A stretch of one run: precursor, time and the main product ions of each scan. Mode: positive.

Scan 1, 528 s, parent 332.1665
{105.034:0.21; 149.060:1.00; 150.064:0.15}

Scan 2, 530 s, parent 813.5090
{101.059:0.09; 184.887:0.08; 261.101:0.09; 337.094:0.10; 365.136:1.00; 365.246:0.10; 365.850:0.08; 366.137:0.25; 367.138:0.16; 436.367:0.10; 465.372:0.08; 471.307:0.21; 524.474:0.10; 568.417:0.09}

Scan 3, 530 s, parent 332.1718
{105.033:0.44; 106.035:0.08; 107.041:0.05; 107.967:0.04; 148.896:0.04; 149.059:1.00; 149.915:0.05; 150.062:0.20}

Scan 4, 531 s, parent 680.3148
{337.104:0.43; 338.108:0.09; 365.135:1.00; 366.138:0.21; 367.145:0.06; 664.467:0.04}

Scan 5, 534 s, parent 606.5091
{115.110:0.31; 173.154:0.40; 233.169:0.29; 243.163:0.26; 298.740:0.37; 337.110:0.23; 365.136:1.00; 366.136:0.50; 463.367:0.28; 597.960:0.73; 598.462:0.48; 598.954:0.56; 600.430:0.66; 604.401:0.23}

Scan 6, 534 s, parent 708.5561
{365.136:1.00; 366.138:0.23; 367.139:0.05; 383.140:0.05; 439.203:0.04; 440.208:0.04; 663.452:0.12; 664.445:0.08; 706.525:0.04}

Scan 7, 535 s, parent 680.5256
{327.079:0.05; 337.106:0.44; 338.108:0.09; 339.112:0.06; 365.136:1.00; 366.139:0.27; 367.142:0.07; 383.141:0.08; 439.203:0.12; 440.202:0.04; 495.264:0.06; 663.453:0.23; 664.453:0.12; 665.458:0.04}

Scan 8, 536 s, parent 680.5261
{327.080:0.10; 337.104:0.48; 338.109:0.13; 365.136:1.00; 366.137:0.22; 383.139:0.18; 384.142:0.06; 439.206:0.17; 440.207:0.09; 495.265:0.07; 607.394:0.05; 663.451:0.52; 664.455:0.23; 665.462:0.05}

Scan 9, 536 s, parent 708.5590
{251.049:0.05; 308.114:0.05; 365.135:1.00; 366.138:0.25; 367.144:0.05; 383.138:0.24; 384.146:0.04; 439.203:0.13; 440.199:0.05; 495.268:0.05; 496.259:0.04; 608.397:0.05; 663.451:0.12; 664.452:0.15}

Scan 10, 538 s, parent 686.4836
{115.121:0.54; 146.954:0.60; 175.132:0.94; 261.708:0.62; 293.192:0.58; 295.239:0.60; 309.281:0.62; 319.732:0.60; 328.757:0.56; 337.106:0.52; 365.133:0.67; 628.250:0.54; 666.464:1.00; 681.394:0.54}

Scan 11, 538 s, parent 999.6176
{171.020:0.07; 285.226:0.07; 301.217:0.08; 337.104:1.00; 338.109:0.09; 339.102:0.07; 345.912:0.07; 351.224:0.07; 445.116:0.06; 509.483:0.08; 685.434:0.15; 686.439:0.14; 687.440:0.06; 925.778:0.06}

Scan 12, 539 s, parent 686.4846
{189.063:0.84; 203.165:0.84; 290.052:0.68; 328.079:0.68; 384.148:0.71; 385.133:1.00; 420.383:0.71; 441.298:0.90; 443.372:0.74; 481.382:0.97; 556.664:1.00; 582.909:0.71; 634.275:0.74; 653.538:0.71}

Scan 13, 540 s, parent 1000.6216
{116.064:0.07; 123.943:0.08; 153.126:0.06; 215.987:0.06; 337.102:1.00; 338.108:0.17; 339.113:0.08; 430.282:0.06; 483.295:0.07; 491.936:0.06; 685.434:0.18; 686.436:0.13; 786.045:0.06}

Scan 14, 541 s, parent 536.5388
{109.106:0.50; 111.080:0.50; 205.145:0.50; 219.184:0.54; 263.242:0.44; 284.299:1.00; 302.305:0.46; 312.317:0.48; 313.321:0.46; 337.099:0.71; 354.388:0.50; 366.151:0.54; 493.397:0.46; 534.572:0.52}

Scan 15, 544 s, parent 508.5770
{197.056:0.56; 211.131:0.53; 223.208:0.53; 228.038:0.69; 238.812:0.53; 243.946:0.53; 257.244:0.64; 283.171:0.78; 285.303:0.58; 335.256:0.53; 337.102:1.00; 366.140:0.64; 423.103:0.56; 491.464:0.56}

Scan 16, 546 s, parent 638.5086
{115.113:0.16; 117.091:0.19; 173.154:0.18; 195.062:0.12; 269.724:0.13; 327.759:0.13; 359.248:0.12; 626.977:0.35; 627.471:0.26; 627.971:0.19; 629.449:0.16; 635.491:1.00; 635.992:0.80; 636.491:0.38}

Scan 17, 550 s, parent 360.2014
{105.033:0.26; 106.037:0.04; 163.075:1.00; 164.078:0.10}

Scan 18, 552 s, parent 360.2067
{105.033:0.32; 163.076:1.00; 164.078:0.17}

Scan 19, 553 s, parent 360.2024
{105.033:0.28; 106.038:0.07; 163.076:1.00; 164.079:0.10}

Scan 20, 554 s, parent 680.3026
{337.106:0.69; 338.107:0.16; 365.135:1.00; 366.139:0.16; 367.146:0.09}

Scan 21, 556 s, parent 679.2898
{337.104:0.41; 338.106:0.08; 365.136:1.00; 366.137:0.23}

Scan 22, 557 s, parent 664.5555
{117.091:1.00; 126.102:0.63; 133.090:0.68; 158.124:0.65; 173.153:0.97; 215.172:0.65; 233.170:0.65; 269.724:0.60; 351.124:0.78; 644.431:0.68; 656.003:1.00; 660.497:0.65; 661.447:0.65; 662.511:0.70}

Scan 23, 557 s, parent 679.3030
{337.105:0.52; 338.113:0.12; 365.136:1.00; 366.138:0.22; 367.144:0.07}

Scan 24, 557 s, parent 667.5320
{132.022:0.09; 158.960:0.08; 193.148:0.08; 268.872:0.08; 273.186:0.08; 289.240:0.09; 365.124:0.12; 657.006:0.09; 658.968:0.12; 664.508:1.00; 665.010:0.75; 665.251:0.08; 665.508:0.22; 666.020:0.13}

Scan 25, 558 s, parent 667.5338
{115.111:0.20; 117.091:0.12; 173.154:0.20; 298.737:0.12; 655.990:0.40; 656.493:0.15; 656.995:0.15; 658.467:0.15; 664.508:0.72; 665.010:1.00; 665.456:0.09; 665.511:0.44; 665.984:0.13; 665.996:0.12}

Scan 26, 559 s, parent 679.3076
{337.105:0.47; 338.106:0.10; 339.104:0.06; 365.135:1.00; 366.138:0.27; 367.149:0.06; 677.446:0.04}

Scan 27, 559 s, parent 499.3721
{105.036:0.47; 125.061:0.51; 138.136:0.47; 149.071:0.45; 163.072:1.00; 243.953:0.51; 253.219:0.49; 261.114:0.83; 337.104:0.45; 414.036:0.49; 452.352:0.85; 477.339:0.47; 496.380:0.62; 497.416:0.47}

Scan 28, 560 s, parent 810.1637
{109.065:0.62; 117.089:0.30; 173.153:1.00; 233.175:0.51; 310.281:0.31; 337.109:0.91; 365.136:0.42; 372.245:0.33; 407.323:0.32; 499.336:0.95; 801.119:0.51; 801.597:0.31; 805.949:0.32; 808.536:0.57}

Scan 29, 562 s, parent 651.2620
{337.104:1.00; 338.106:0.20; 339.108:0.11}

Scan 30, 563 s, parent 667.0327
{115.111:0.17; 173.151:0.15; 231.194:0.16; 328.267:0.14; 338.223:0.13; 347.263:0.17; 354.085:0.13; 655.987:0.17; 658.462:0.13; 659.485:0.15; 663.981:0.16; 664.511:0.99; 665.012:1.00; 665.508:0.27}

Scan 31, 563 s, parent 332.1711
{105.033:0.11; 149.060:1.00; 150.062:0.11}

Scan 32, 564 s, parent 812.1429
{173.151:0.24; 233.175:0.18; 283.273:0.11; 289.240:0.11; 313.191:0.12; 358.193:0.11; 365.136:0.86; 366.136:0.35; 367.145:0.12; 378.219:0.11; 499.341:0.11; 809.615:1.00; 810.114:0.41; 810.619:0.39}

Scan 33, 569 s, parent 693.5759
{115.112:0.69; 173.155:0.60; 211.195:0.42; 214.159:0.43; 256.239:0.60; 298.739:0.43; 309.298:0.37; 310.280:0.37; 353.083:0.43; 381.109:0.81; 497.695:0.39; 685.016:0.52; 685.524:1.00; 690.516:0.45}

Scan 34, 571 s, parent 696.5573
{173.154:0.16; 175.132:0.11; 231.196:0.12; 233.173:0.08; 365.159:0.10; 381.107:0.08; 685.017:0.11; 686.013:0.11; 693.015:0.12; 693.528:1.00; 694.036:0.94; 694.528:0.26; 694.540:0.31; 695.031:0.29}

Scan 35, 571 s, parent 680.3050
{337.105:0.51; 338.108:0.09; 365.136:1.00; 366.139:0.29; 367.144:0.06}

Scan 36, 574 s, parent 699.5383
{107.971:0.08; 132.986:0.08; 159.110:0.08; 163.075:0.17; 173.150:0.14; 670.220:0.09; 687.983:0.10; 695.932:0.10; 696.002:1.00; 696.505:0.87; 697.013:0.46; 697.508:0.12; 697.557:0.16; 698.012:0.11}

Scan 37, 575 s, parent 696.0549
{117.088:0.15; 173.153:0.21; 233.175:0.08; 241.204:0.07; 255.232:0.07; 381.117:0.10; 446.329:0.10; 685.008:0.29; 685.518:0.08; 692.594:0.13; 693.531:0.97; 693.851:0.08; 694.030:1.00; 694.526:0.46}

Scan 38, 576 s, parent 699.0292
{163.074:0.14; 173.151:0.12; 185.126:0.10; 309.280:0.18; 330.244:0.13; 337.101:0.28; 343.185:0.10; 687.534:0.13; 695.044:0.13; 696.005:1.00; 696.287:0.11; 696.506:0.90; 697.009:0.25; 697.511:0.26}

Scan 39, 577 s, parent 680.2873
{337.104:0.72; 338.106:0.07; 365.136:1.00; 366.141:0.29; 367.142:0.06}

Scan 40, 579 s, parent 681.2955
{233.189:0.05; 301.227:0.04; 337.104:0.43; 338.108:0.19; 365.135:1.00; 366.139:0.37; 367.147:0.04}

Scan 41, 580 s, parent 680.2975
{337.104:0.59; 338.105:0.12; 365.135:1.00; 366.139:0.23; 367.139:0.05}

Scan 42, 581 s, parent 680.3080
{337.104:0.60; 338.106:0.11; 339.108:0.04; 365.135:1.00; 366.139:0.23; 367.145:0.07}

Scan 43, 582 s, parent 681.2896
{173.154:0.06; 337.106:0.53; 338.106:0.14; 365.135:1.00; 366.139:0.26}

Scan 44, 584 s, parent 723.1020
{115.112:1.00; 173.155:0.64; 174.163:0.38; 300.176:0.42; 301.897:0.42; 371.114:0.38; 381.110:0.59; 384.954:0.39; 425.306:0.39; 442.289:0.38; 714.537:0.83; 719.949:0.38; 720.506:0.47; 721.309:0.75}

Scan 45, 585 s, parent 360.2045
{105.034:0.36; 106.036:0.04; 163.076:1.00; 164.080:0.12}

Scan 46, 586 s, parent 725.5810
{115.110:0.11; 231.197:0.12; 272.198:0.09; 337.099:0.12; 365.141:0.20; 429.280:0.10; 576.491:0.11; 714.033:0.14; 714.520:0.10; 714.557:0.14; 722.548:0.81; 723.053:1.00; 723.558:0.40; 724.048:0.13}

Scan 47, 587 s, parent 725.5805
{115.113:0.10; 117.088:0.13; 173.154:0.36; 231.196:0.18; 243.946:0.16; 337.105:0.11; 349.264:0.16; 365.135:0.11; 382.111:0.14; 715.048:0.10; 722.553:0.50; 723.050:1.00; 723.558:0.55; 724.059:0.39}

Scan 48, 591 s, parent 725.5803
{101.083:0.08; 134.119:0.06; 173.153:0.10; 218.919:0.06; 300.852:0.07; 381.116:0.10; 382.111:0.06; 714.525:0.10; 717.528:0.09; 722.548:1.00; 723.050:0.66; 723.554:0.39; 723.633:0.10; 724.057:0.17}

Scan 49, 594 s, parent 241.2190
{101.946:0.86; 124.123:0.79; 138.881:0.79; 139.108:0.79; 183.102:0.82; 184.885:0.75; 198.936:0.82; 204.059:0.82; 216.955:0.75; 221.093:0.82; 222.093:0.82; 235.951:0.75; 237.965:0.75; 238.946:1.00}

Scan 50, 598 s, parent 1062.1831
{98.018:0.09; 112.085:0.16; 124.052:0.10; 136.076:0.09; 141.113:1.00; 171.109:0.09; 228.101:0.09; 231.062:0.10; 243.143:0.09; 281.174:0.09; 284.146:0.09; 350.208:0.09; 509.286:0.12; 673.373:0.10}

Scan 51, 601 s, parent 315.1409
{86.996:0.06; 105.033:0.36; 106.041:0.12; 110.971:0.07; 121.968:0.06; 149.060:1.00; 150.061:0.24; 169.053:0.06; 200.045:0.06; 227.888:0.09; 228.864:0.07; 248.906:0.07; 273.854:0.06; 297.203:0.06}

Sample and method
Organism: Homo sapiens
MS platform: maXis
Study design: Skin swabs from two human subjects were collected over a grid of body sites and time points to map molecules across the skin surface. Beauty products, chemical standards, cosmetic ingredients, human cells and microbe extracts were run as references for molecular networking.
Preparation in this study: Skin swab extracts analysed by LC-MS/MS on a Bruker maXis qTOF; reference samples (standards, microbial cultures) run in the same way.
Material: skin swab
Project: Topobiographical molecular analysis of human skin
